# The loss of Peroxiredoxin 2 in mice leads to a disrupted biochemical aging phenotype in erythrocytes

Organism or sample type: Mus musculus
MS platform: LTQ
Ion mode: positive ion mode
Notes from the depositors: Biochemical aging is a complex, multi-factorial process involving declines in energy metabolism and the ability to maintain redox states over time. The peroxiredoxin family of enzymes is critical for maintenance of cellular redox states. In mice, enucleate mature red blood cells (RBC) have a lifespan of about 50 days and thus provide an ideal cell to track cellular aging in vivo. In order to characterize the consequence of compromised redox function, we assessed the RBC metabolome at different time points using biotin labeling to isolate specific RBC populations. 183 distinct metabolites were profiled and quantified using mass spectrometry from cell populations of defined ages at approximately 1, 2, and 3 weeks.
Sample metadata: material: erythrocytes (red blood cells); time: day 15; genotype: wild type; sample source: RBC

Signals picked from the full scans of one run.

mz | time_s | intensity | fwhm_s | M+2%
350.3 | 310 | 2.8e4 | 4 | -
315.0 | 310 | 1.9e4 | 2 | -
544.5 | 310 | 1.8e4 | 3 | -
406.7 | 310 | 1.7e4 | 4 | -
398.2 | 311 | 7.8e4 | 2 | -
207.1 | 311 | 6.7e4 | 4 | -
832.4 | 311 | 4.2e4 | 2 | -
731.7 | 311 | 3.1e4 | 2 | -
698.2 | 311 | 1.7e4 | 5 | -
710.2 | 311 | 1.3e4 | 3 | -
472.3 | 311 | 7.1e4 | 2 | -
477.5 | 311 | 6.5e4 | 2 | -
776.3 | 311 | 5.7e4 | 3 | -
352.4 | 311 | 5.2e4 | 4 | -
466.1 | 311 | 5.1e4 | 4 | -
828.5 | 311 | 3.1e4 | 4 | -
755.2 | 311 | 2.8e4 | 4 | -
463.4 | 311 | 2.5e4 | 3 | -
792.7 | 311 | 2.4e4 | 2 | -
562.4 | 311 | 2.0e4 | 4 | -
633.0 | 311 | 1.5e4 | 4 | -
757.2 | 311 | 1.4e4 | 2 | -
343.2 | 312 | 5.8e4 | 4 | -
990.9 | 312 | 5.3e4 | 2 | -
838.1 | 312 | 4.7e4 | 2 | -
381.3 | 312 | 4.3e4 | 3 | -
677.4 | 312 | 4.1e4 | 2 | -
379.0 | 312 | 3.0e4 | 2 | -
822.4 | 312 | 2.6e4 | 2 | -
488.7 | 312 | 2.6e4 | 4 | -
457.1 | 312 | 2.5e4 | 5 | -
520.4 | 312 | 2.4e4 | 5 | -
497.1 | 312 | 2.1e4 | 4 | -
491.6 | 312 | 1.8e4 | 2 | -
639.2 | 312 | 1.5e4 | 4 | -
535.3 | 312 | 1.4e4 | 3 | -
342.0 | 312 | 7.2e4 | 2 | -
489.3 | 312 | 6.0e4 | 2 | -
344.2 | 312 | 5.3e4 | 4 | -
464.1 | 312 | 4.2e4 | 2 | -
104.3 | 312 | 3.7e4 | 2 | -
468.0 | 312 | 2.9e4 | 3 | -
539.8 | 312 | 2.6e4 | 2 | -
905.3 | 312 | 2.6e4 | 5 | -
425.1 | 312 | 2.5e4 | 6 | -
460.2 | 312 | 2.1e4 | 10 | -
662.3 | 312 | 2.0e4 | 3 | -
875.7 | 312 | 1.6e4 | 3 | -
637.6 | 312 | 1.5e4 | 4 | -
501.3 | 312 | 1.4e4 | 3 | -
790.4 | 313 | 6.2e4 | 3 | -
239.2 | 313 | 5.5e4 | 5 | -
114.2 | 313 | 3.6e4 | 29 | -
455.5 | 313 | 3.2e4 | 2 | -
721.4 | 313 | 3.0e4 | 2 | -
408.8 | 313 | 2.6e4 | 4 | -
475.4 | 313 | 2.4e4 | 3 | -
679.5 | 313 | 2.3e4 | 4 | -
899.7 | 313 | 1.6e4 | 3 | -
626.3 | 313 | 1.5e4 | 5 | -
861.5 | 313 | 1.4e4 | 3 | -
172.2 | 313 | 4.2e4 | 3 | -
287.1 | 313 | 3.0e4 | 8 | -
674.3 | 313 | 2.9e4 | 5 | -
586.4 | 313 | 2.8e4 | 8 | -
683.8 | 313 | 2.2e4 | 4 | -
720.2 | 313 | 2.1e4 | 4 | -
691.6 | 313 | 2.0e4 | 4 | -
473.2 | 313 | 2.0e4 | 8 | -
193.2 | 313 | 1.8e4 | 13 | -
574.1 | 313 | 1.4e4 | 4 | -
514.4 | 313 | 1.4e4 | 2 | -
750.3 | 313 | 6.8e4 | 8 | -
281.2 | 313 | 3.9e4 | 6 | -
218.1 | 313 | 2.3e4 | 3 | -
521.9 | 313 | 1.7e4 | 2 | -
736.4 | 313 | 1.7e4 | 3 | -
649.6 | 313 | 1.7e4 | 5 | -
771.9 | 313 | 1.6e4 | 4 | -
682.6 | 313 | 1.4e4 | 6 | -
888.3 | 313 | 1.2e4 | 4 | -
366.2 | 314 | 4.3e4 | 3 | -
824.0 | 314 | 4.1e4 | 9 | -
759.7 | 314 | 3.6e4 | 4 | -
791.7 | 314 | 2.5e4 | 3 | -
496.0 | 314 | 2.3e4 | 2 | -
481.4 | 314 | 1.8e4 | 3 | -
843.8 | 314 | 1.5e4 | 3 | -
476.3 | 314 | 1.3e4 | 4 | -
886.5 | 314 | 1.2e4 | 3 | -
849.4 | 314 | 1.2e4 | 2 | -
507.2 | 314 | 1.1e4 | 2 | -
634.5 | 314 | 9.9e3 | 6 | -
660.4 | 314 | 6.5e4 | 2 | -
249.3 | 314 | 3.3e4 | 5 | -
432.4 | 314 | 3.3e4 | 5 | -
241.2 | 314 | 3.0e4 | 4 | -
438.3 | 314 | 2.6e4 | 2 | -
807.2 | 314 | 2.5e4 | 3 | -
826.4 | 314 | 2.5e4 | 2 | -
461.4 | 314 | 1.9e4 | 6 | -
192.2 | 314 | 1.6e4 | 4 | -
258.1 | 315 | 7.5e4 | 2 | -
407.7 | 315 | 7.1e4 | 3 | -
413.3 | 315 | 5.8e4 | 5 | -
414.4 | 315 | 4.9e4 | 3 | -
242.3 | 315 | 4.5e4 | 3 | -
363.1 | 315 | 4.4e4 | 3 | -
784.6 | 315 | 4.0e4 | 3 | -
808.9 | 315 | 3.8e4 | 6 | -
265.2 | 315 | 3.3e4 | 3 | -
211.2 | 315 | 3.2e4 | 6 | -
546.3 | 315 | 3.1e4 | 4 | -
690.6 | 315 | 3.0e4 | 4 | -
752.3 | 315 | 2.8e4 | 6 | -
480.9 | 315 | 2.0e4 | 4 | -
266.2 | 315 | 1.9e4 | 5 | -
312.2 | 315 | 1.9e4 | 3 | -
512.1 | 315 | 1.9e4 | 3 | -
732.2 | 315 | 1.7e4 | 8 | -
259.3 | 315 | 6.8e4 | 3 | -
196.0 | 315 | 5.0e4 | 12 | -
203.1 | 315 | 5.0e4 | 30 | -
365.3 | 315 | 4.1e4 | 3 | -
129.1 | 315 | 4.1e4 | 6 | -
372.2 | 315 | 3.8e4 | 2 | -
309.3 | 315 | 3.7e4 | 2 | -
408.1 | 315 | 3.5e4 | 4 | -
782.0 | 315 | 3.5e4 | 4 | -
124.1 | 315 | 3.4e4 | 14 | -
451.1 | 315 | 2.8e4 | 17 | -
796.3 | 315 | 2.7e4 | 6 | -
233.1 | 315 | 2.6e4 | 5 | -
456.2 | 315 | 2.3e4 | 4 | -
758.5 | 315 | 2.3e4 | 8 | -
158.2 | 315 | 2.1e4 | 6 | -
176.2 | 315 | 1.9e4 | 9 | -
711.0 | 315 | 1.8e4 | 4 | -
651.1 | 315 | 1.4e4 | 4 | -
852.6 | 315 | 6.7e4 | 2 | -
863.0 | 315 | 5.6e4 | 3 | -
806.5 | 315 | 4.9e4 | 6 | -
213.2 | 315 | 4.4e4 | 3 | -
310.2 | 315 | 3.9e4 | 2 | -
971.2 | 315 | 3.0e4 | 4 | -
468.2 | 315 | 2.1e4 | 5 | -
272.1 | 316 | 7.5e4 | 3 | -
829.1 | 316 | 7.4e4 | 4 | -
829.9 | 316 | 5.6e4 | 5 | -
830.8 | 316 | 5.3e4 | 7 | -
438.8 | 316 | 3.8e4 | 2 | -
833.5 | 316 | 3.4e4 | 6 | -
737.7 | 316 | 2.9e4 | 3 | -
821.0 | 316 | 2.0e4 | 3 | -
840.2 | 316 | 2.0e4 | 2 | -
524.3 | 316 | 1.7e4 | 6 | -
835.2 | 316 | 7.8e4 | 4 | -
477.3 | 316 | 5.0e4 | 4 | -
834.4 | 316 | 4.2e4 | 3 | -
267.2 | 316 | 3.5e4 | 3 | -
717.4 | 316 | 2.5e4 | 9 | -
788.5 | 316 | 2.5e4 | 4 | -
522.5 | 316 | 2.4e4 | 3 | -
561.4 | 316 | 2.3e4 | 6 | -
846.3 | 316 | 2.0e4 | 6 | -
219.2 | 316 | 1.8e4 | 4 | -
719.3 | 316 | 1.7e4 | 3 | -
577.3 | 316 | 1.7e4 | 5 | -
575.3 | 316 | 1.5e4 | 5 | -
517.9 | 316 | 1.3e4 | 3 | -
144.2 | 316 | 1.1e4 | 3 | -
555.3 | 316 | 1.0e4 | 4 | -
336.3 | 317 | 7.4e4 | 3 | -
227.2 | 317 | 4.8e4 | 8 | -
182.2 | 317 | 3.9e4 | 4 | -
405.5 | 317 | 3.9e4 | 4 | -
373.2 | 317 | 3.3e4 | 8 | -
228.1 | 317 | 3.2e4 | 4 | -
857.0 | 317 | 2.9e4 | 2 | -
406.3 | 317 | 2.4e4 | 4 | -
867.2 | 317 | 2.3e4 | 4 | -
797.6 | 317 | 2.3e4 | 2 | -
155.1 | 317 | 2.0e4 | 5 | -
609.5 | 317 | 1.6e4 | 3 | -
217.2 | 317 | 6.8e4 | 8 | -
804.9 | 317 | 5.9e4 | 3 | -
751.3 | 317 | 4.9e4 | 9 | -
327.3 | 317 | 4.4e4 | 4 | -
371.3 | 317 | 4.3e4 | 2 | -
224.1 | 317 | 3.9e4 | 2 | -
393.2 | 317 | 3.6e4 | 7 | -
822.5 | 317 | 3.3e4 | 2 | -
800.7 | 317 | 3.1e4 | 5 | -
591.4 | 317 | 3.0e4 | 5 | -
722.9 | 317 | 3.0e4 | 3 | -
802.5 | 317 | 2.9e4 | 4 | -
532.1 | 317 | 2.7e4 | 3 | -
448.2 | 317 | 2.7e4 | 2 | -
282.2 | 317 | 2.6e4 | 14 | -
526.4 | 317 | 2.4e4 | 2 | -
